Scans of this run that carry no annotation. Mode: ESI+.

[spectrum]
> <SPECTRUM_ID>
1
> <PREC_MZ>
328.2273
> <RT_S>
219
m/z,abundance %
69.0703,4
70.0660,36
72.0816,60
86.0974,99
87.0772,4
111.8949,4
112.9381,4
116.0720,100
149.0979,4
165.0923,5
185.1671,45
195.1040,16
211.0992,10
213.1626,38
302.9262,4

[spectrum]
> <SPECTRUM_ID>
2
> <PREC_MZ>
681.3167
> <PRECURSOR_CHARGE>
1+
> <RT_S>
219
m/z,abundance %
60.0452,16
70.0659,100
72.0816,20
84.0453,13
102.0561,9
126.0563,3
153.0673,4
181.0627,29
199.0739,6
250.0847,6
268.0958,4
279.1367,74
286.1063,8
304.1167,3
385.1754,10
403.1864,6

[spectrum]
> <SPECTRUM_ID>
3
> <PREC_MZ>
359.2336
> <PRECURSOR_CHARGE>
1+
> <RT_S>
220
m/z,abundance %
55.0552,4
70.0657,4
72.0816,49
83.0613,36
84.0454,27
86.0973,100
89.9696,4
101.0723,6
105.1003,4
116.0720,5
118.0879,7
120.0134,5
132.1032,33
138.0928,15
147.1712,5
155.1195,7
166.0878,6
182.1308,32
183.1146,32
200.1414,10
210.1251,7
211.1095,5
228.1367,11
242.1519,20
271.8362,5
274.8853,4
341.2194,23
342.6586,6

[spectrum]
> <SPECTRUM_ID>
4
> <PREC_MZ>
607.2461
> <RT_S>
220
m/z,abundance %
64.8958,6
69.0708,6
70.0294,19
72.0815,14
83.8681,6
86.0972,48
88.0403,78
97.0919,5
97.9149,7
120.0820,18
125.0354,6
130.0886,5
133.0629,6
142.0628,7
143.0464,14
185.0577,26
195.0429,9
201.1255,10
212.0689,14
213.0517,11
229.1221,11
230.0795,39
238.0837,8
246.2941,6
256.0966,7
327.0981,8
328.0801,18
345.1075,100
430.1979,15
458.1901,14

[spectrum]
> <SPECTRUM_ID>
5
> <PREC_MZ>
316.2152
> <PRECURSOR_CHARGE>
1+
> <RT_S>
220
m/z,abundance %
55.0551,6
62.0608,5
69.0707,3
72.0816,68
81.0707,17
84.0816,12
86.0973,18
93.0710,4
102.0924,100
115.0402,6
116.0721,4
123.1181,20
128.1084,4
171.1511,23
199.1459,17
199.1837,4
260.1970,3
316.2150,54

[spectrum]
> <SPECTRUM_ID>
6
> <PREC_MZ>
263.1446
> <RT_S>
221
m/z,abundance %
56.0503,54
61.0115,31
70.0659,21
74.0608,5
86.0974,9
104.0539,100
116.0719,61
120.0821,76
132.1033,5
157.0776,4
215.1410,6
217.1387,3
263.1429,27

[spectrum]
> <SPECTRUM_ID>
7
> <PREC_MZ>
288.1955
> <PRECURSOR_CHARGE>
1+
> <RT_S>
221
m/z,abundance %
69.0707,8
72.0816,54
75.0561,12
86.0973,100
118.0875,8
129.1036,47
132.1030,10
143.1195,72
147.0823,4
157.0985,11
171.1147,30
175.1091,4
179.0720,5
189.0928,4
207.1035,8
223.0972,4
225.1145,5
235.0968,3
253.0724,3

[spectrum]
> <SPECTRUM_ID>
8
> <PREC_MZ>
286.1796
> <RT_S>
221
m/z,abundance %
70.0659,30
86.0973,52
116.0718,100
135.0452,3
143.1195,31
171.1150,8

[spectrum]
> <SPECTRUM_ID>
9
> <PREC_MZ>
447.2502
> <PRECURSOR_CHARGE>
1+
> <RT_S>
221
m/z,abundance %
55.0551,7
60.0452,19
72.0816,100
84.0453,16
86.0972,39
102.0565,18
120.0823,11
121.0312,8
132.1032,13
133.1577,8
149.0248,12
201.1259,28
219.1359,40
229.1210,31
235.0029,9
403.4481,9

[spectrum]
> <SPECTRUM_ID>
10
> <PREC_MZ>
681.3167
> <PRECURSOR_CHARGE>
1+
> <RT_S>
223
m/z,abundance %
60.0452,17
70.0659,100
72.0816,20
84.0453,13
102.0560,10
153.0673,5
181.0627,29
199.0730,5
250.0847,6
268.0956,4
279.1367,80
286.1064,8
357.1793,4
367.1654,3
385.1758,10
403.1859,4

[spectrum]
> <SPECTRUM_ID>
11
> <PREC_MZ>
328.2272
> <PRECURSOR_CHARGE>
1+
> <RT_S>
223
m/z,abundance %
55.0551,4
70.0659,27
72.0815,67
86.0973,56
116.0719,100
185.1669,31
213.1619,27

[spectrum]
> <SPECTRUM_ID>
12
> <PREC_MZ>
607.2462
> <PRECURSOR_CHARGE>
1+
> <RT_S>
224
m/z,abundance %
69.0706,6
70.0295,22
86.0973,48
87.0561,9
88.0402,71
96.0455,4
97.0406,5
98.0246,8
115.0512,4
124.0408,8
125.0359,5
143.0467,15
150.0598,4
167.0470,8
185.0576,27
195.0420,16
201.1255,14
202.0842,9
212.0687,11
213.0526,12
221.0576,4
229.1206,7
230.0794,35
238.0844,8
240.0648,4
256.0955,4
263.1451,7
268.0594,6
310.0697,7
327.0959,4
328.0811,8
345.1073,100
395.1605,4
413.1701,10
430.1971,19
458.1925,16

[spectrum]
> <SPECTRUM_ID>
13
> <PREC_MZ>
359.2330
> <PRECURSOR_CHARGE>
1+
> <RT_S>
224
m/z,abundance %
69.0706,7
72.0816,12
83.0612,12
84.0452,12
86.0973,100
118.0876,6
131.1193,15
132.1034,5
182.1307,6
183.1150,12
208.0991,3
225.1257,6
228.1366,13
229.1206,7
242.1523,36
246.1472,8
341.2204,3
359.2323,5

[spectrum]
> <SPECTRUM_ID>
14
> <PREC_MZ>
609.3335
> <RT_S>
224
m/z,abundance %
69.0706,13
70.0296,19
70.0660,14
74.0608,5
83.0613,16
84.0452,25
86.0973,100
87.0562,16
87.1007,9
88.0402,54
98.0244,6
101.0720,5
129.0673,11
141.0678,6
143.0466,11
167.0465,7
175.1203,7
185.0577,16
195.0423,10
196.1467,17
197.1303,13
201.1255,7
212.0681,6
213.0527,8
214.1576,17
224.1416,6
230.0788,11
238.0844,5
242.1524,9
345.1076,45
346.1097,16
347.1102,19
430.1969,7
459.1930,5
600.3257,8
600.8297,7

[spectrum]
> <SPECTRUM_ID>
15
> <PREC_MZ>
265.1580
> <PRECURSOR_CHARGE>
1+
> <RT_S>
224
m/z,abundance %
55.0550,10
72.0815,100
120.0821,12
166.0882,13
265.1575,5

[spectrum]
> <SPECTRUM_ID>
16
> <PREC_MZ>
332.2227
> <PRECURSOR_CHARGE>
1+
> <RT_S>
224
m/z,abundance %
55.0551,5
56.0503,8
58.0660,3
69.0707,4
70.0659,6
72.0816,46
73.0404,4
74.0608,24
81.0707,3
84.0452,7
86.0973,19
93.0708,4
101.0721,23
110.0978,5
116.0718,22
121.1025,5
128.1086,14
129.1040,6
139.1133,7
172.0809,5
173.1304,100
187.1460,9
189.1077,6
201.1255,48
203.1297,11
215.1415,9
219.1377,3
259.1924,8

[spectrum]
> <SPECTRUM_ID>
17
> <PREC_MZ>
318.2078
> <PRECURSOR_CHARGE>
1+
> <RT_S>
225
m/z,abundance %
55.0551,3
60.0452,22
72.0816,63
86.0973,22
87.0563,16
114.0929,15
132.0307,6
132.1032,6
159.1146,100
173.1305,14
187.1098,45
201.1257,5

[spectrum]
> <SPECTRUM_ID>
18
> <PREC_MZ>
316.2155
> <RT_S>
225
m/z,abundance %
69.0706,10
72.0816,7
81.0706,21
84.0816,12
86.0974,15
95.0864,8
102.0924,100
115.0400,8
123.0451,15
123.1181,27
128.1083,5
133.1406,6
175.0752,6
203.1287,6
239.8344,6
299.0459,6
316.2143,66

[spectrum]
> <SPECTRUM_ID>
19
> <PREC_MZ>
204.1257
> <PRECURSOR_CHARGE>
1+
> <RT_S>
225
m/z,abundance %
79.0551,3
81.0708,30
99.0813,3
109.0660,100
111.0453,8
123.0818,31
127.0766,5
138.0567,4
141.0924,8
144.1391,4
151.0767,5
169.0878,73
187.0986,9

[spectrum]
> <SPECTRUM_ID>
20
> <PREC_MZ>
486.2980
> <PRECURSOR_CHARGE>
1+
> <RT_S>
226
m/z,abundance %
60.0452,4
70.0659,100
72.0815,3
86.0973,35
157.0989,11
157.1352,9
167.0835,3
185.0941,9
185.1302,8
215.1412,74
272.1629,3
284.1633,8
302.1741,22
468.2853,5
486.2970,4

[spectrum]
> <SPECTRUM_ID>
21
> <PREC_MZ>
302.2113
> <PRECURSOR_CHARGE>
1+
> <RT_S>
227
m/z,abundance %
55.0550,5
72.0816,100
86.0974,27
132.1036,10
143.1194,63
157.1351,5
171.1146,43
185.1307,5
203.1417,5

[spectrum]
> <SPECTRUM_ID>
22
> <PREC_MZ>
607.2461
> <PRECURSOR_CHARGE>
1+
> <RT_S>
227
m/z,abundance %
69.0707,6
70.0296,23
86.0973,49
87.0561,8
88.0402,72
97.0407,6
98.0248,9
124.0407,7
125.0359,4
142.0632,3
143.0468,10
150.0203,4
150.0591,5
167.0473,7
185.0577,27
195.0422,12
196.0738,4
201.1252,16
202.0844,10
212.0688,12
213.0531,12
229.1212,5
230.0795,33
238.0851,8
240.0643,4
256.0955,4
263.1454,6
268.0598,6
310.0696,8
327.0966,4
328.0811,9
345.1074,100
395.1609,4
413.1709,8
430.1975,20
458.1927,17

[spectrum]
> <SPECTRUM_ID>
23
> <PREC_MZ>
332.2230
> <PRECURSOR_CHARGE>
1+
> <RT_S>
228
m/z,abundance %
55.0551,5
56.0503,7
58.0661,6
69.0707,5
70.0658,4
72.0816,41
74.0608,27
81.0708,4
84.0453,4
86.0972,18
101.0720,22
110.0976,8
116.0719,10
121.1024,6
128.1083,16
129.1034,6
132.1033,4
139.1135,6
173.1303,100
187.1459,5
201.1255,48
203.1301,9
215.1410,6
259.1935,12

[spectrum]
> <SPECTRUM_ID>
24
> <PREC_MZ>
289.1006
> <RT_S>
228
m/z,abundance %
55.0550,4
72.0816,48
73.0849,5
86.0974,15
87.1008,2
129.1036,38
130.1073,6
132.1032,7
143.1195,3
157.0986,14
158.1029,2
243.0948,2
271.0896,2
272.0736,2
289.1001,100

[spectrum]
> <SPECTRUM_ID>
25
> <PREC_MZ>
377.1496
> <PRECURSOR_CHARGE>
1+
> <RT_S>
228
m/z,abundance %
57.0343,12
61.0294,5
69.0342,19
70.0660,7
71.0131,3
71.0499,7
72.0817,6
86.0973,12
99.0452,6
120.0821,6
121.9633,4
137.0609,4
172.0892,34
198.0680,9
200.0846,10
200.1403,4
201.1253,8
216.0793,15
234.1520,4
243.0673,4
243.0900,81
256.0029,5
295.2032,4
359.1447,4
377.1491,100

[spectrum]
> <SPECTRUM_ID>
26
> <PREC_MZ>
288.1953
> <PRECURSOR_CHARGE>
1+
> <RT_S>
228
m/z,abundance %
55.0551,6
72.0816,100
86.0973,34
129.1037,94
132.1033,18
143.1194,9
157.0989,40
189.1254,4

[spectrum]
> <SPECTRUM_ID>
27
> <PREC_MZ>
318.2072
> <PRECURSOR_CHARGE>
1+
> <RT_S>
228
m/z,abundance %
55.0551,9
60.0453,21
72.0816,100
86.0974,24
87.0563,9
114.0922,9
132.1034,15
159.1146,60
173.1310,10
187.1098,42
219.1365,22

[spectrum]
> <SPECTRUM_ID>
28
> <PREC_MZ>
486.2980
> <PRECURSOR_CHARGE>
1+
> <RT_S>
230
m/z,abundance %
60.0452,4
70.0659,100
86.0973,33
157.0989,13
157.1352,9
167.0834,3
185.0941,10
185.1304,8
215.1413,87
272.1626,3
284.1631,9
302.1742,26
468.2868,5
486.2982,4

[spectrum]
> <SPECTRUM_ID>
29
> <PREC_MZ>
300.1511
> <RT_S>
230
m/z,abundance %
62.0609,4
67.0550,11
71.0499,12
71.0863,3
79.0550,3
81.0708,48
84.0816,13
89.0603,5
95.0865,33
99.0451,12
102.0924,47
115.0401,5
123.1181,17
137.1341,26
145.0508,5
155.1449,11
159.0670,9
193.1411,22
202.1092,5
205.0527,4
216.1254,13
247.1011,8
265.1133,100

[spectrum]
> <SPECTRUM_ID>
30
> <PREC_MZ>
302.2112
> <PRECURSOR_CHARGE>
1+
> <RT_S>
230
m/z,abundance %
55.0551,6
72.0816,100
86.0973,22
132.1035,11
143.1195,50
157.1358,5
171.1147,39
185.1303,3
203.1416,7

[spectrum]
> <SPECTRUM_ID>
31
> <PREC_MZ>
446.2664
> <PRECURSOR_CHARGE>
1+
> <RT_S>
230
m/z,abundance %
55.0551,9
56.0503,5
60.0452,59
72.0816,85
83.0612,75
84.0453,56
86.0973,56
101.0720,21
102.0925,4
110.0974,3
128.1083,3
129.0672,12
132.1034,34
138.0929,58
155.1194,29
173.1303,16
182.1308,90
183.1148,100
187.1090,3
200.1416,67
201.1257,6
210.1260,24
211.1101,11
219.1364,62
228.1366,49
297.1586,7
298.1425,13
315.1683,8
365.2229,6
383.2342,3
410.2436,3
411.2285,4
428.2548,52
429.2389,5
446.2665,9

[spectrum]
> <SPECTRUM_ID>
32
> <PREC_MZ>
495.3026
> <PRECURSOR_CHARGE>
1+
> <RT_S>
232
m/z,abundance %
58.0659,5
70.0658,5
72.0816,7
84.0818,27
86.0976,6
98.0975,8
100.0766,18
110.0726,3
110.0977,4
112.1133,27
113.0726,5
123.0451,5
129.1404,5
131.0513,3
155.1195,14
213.0932,8
225.0941,20
251.7254,3
253.0884,10
259.9528,3
271.1001,7
350.1760,3
421.2170,6
466.2765,8
478.2740,4
495.3021,100

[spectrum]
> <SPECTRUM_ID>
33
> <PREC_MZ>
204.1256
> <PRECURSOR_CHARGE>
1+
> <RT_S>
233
m/z,abundance %
79.0551,5
81.0708,28
95.0866,5
99.0815,3
109.0660,100
111.0452,7
123.0818,36
127.0769,6
141.0927,10
151.0773,3
169.0878,68
187.0983,9

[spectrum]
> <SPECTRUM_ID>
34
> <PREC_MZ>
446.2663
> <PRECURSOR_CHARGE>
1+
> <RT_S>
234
m/z,abundance %
55.0550,7
56.0504,3
60.0452,60
72.0816,75
83.0612,67
84.0453,51
86.0973,53
101.0721,22
102.0926,4
110.0975,6
129.0673,13
132.1034,35
138.0929,56
155.1196,29
173.1303,17
182.1308,87
183.1148,100
187.1104,3
200.1416,67
201.1258,6
210.1258,26
211.1100,13
219.1362,67
228.1367,54
297.1576,8
298.1427,15
315.1695,10
365.2231,5
410.2453,5
411.2265,6
428.2548,55
429.2386,3
446.2647,11

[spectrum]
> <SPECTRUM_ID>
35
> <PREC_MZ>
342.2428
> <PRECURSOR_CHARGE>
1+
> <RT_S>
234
m/z,abundance %
69.0705,5
70.0659,21
86.0973,100
116.0719,61
199.1824,25
227.1779,21

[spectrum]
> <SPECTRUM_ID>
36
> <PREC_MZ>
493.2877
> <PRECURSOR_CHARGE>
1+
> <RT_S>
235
m/z,abundance %
66.0594,4
70.0659,15
72.0813,8
84.0818,14
86.0974,22
91.0551,15
98.0976,14
100.0767,11
101.1024,5
104.0538,6
112.1135,13
113.0724,9
119.0506,38
120.0585,26
145.0290,4
146.0385,7
155.1195,23
229.2053,6
251.0729,14
265.0894,41
279.1346,5
482.0490,6
493.2859,100

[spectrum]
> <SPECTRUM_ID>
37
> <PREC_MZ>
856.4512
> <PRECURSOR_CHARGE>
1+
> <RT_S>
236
m/z,abundance %
70.0659,100
72.0815,24
84.0454,9
86.0974,25
102.0561,11
127.0880,26
141.1039,6
155.0832,56
186.1259,6
187.0736,4
197.1305,6
215.1413,3
256.1315,7
284.1270,45
369.2165,6
397.2114,14
496.2797,7
497.2371,3
610.3224,6
643.3362,37
709.3925,5

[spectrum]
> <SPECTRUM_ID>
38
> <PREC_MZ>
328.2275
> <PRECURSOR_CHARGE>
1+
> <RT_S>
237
m/z,abundance %
70.0659,100
72.0816,18
86.0973,3
116.0721,5
169.1357,28
197.1307,24
269.1407,5
328.2252,14

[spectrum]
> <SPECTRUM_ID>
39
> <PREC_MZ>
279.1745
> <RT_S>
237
m/z,abundance %
86.0974,11
103.0555,6
108.0455,3
120.0821,100
124.0882,5
132.1032,4
149.0249,31
156.0129,3
201.0486,14
204.0461,6
219.0593,16
233.1667,4
279.1729,9

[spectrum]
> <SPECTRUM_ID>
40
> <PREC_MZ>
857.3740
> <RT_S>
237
m/z,abundance %
69.0707,5
70.0659,100
71.0693,8
72.0817,23
84.0454,12
86.0973,43
102.0562,11
115.0521,5
127.0878,22
155.0832,48
156.0868,5
169.0994,4
173.1303,11
186.1263,9
226.0833,4
256.1313,10
284.1268,38
285.1306,8
369.2127,4
397.2115,9
398.2156,5
496.2795,4
643.3366,18
644.3364,19
710.3943,3
759.3978,4

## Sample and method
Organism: Mus musculus
MS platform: Q Exactive
Study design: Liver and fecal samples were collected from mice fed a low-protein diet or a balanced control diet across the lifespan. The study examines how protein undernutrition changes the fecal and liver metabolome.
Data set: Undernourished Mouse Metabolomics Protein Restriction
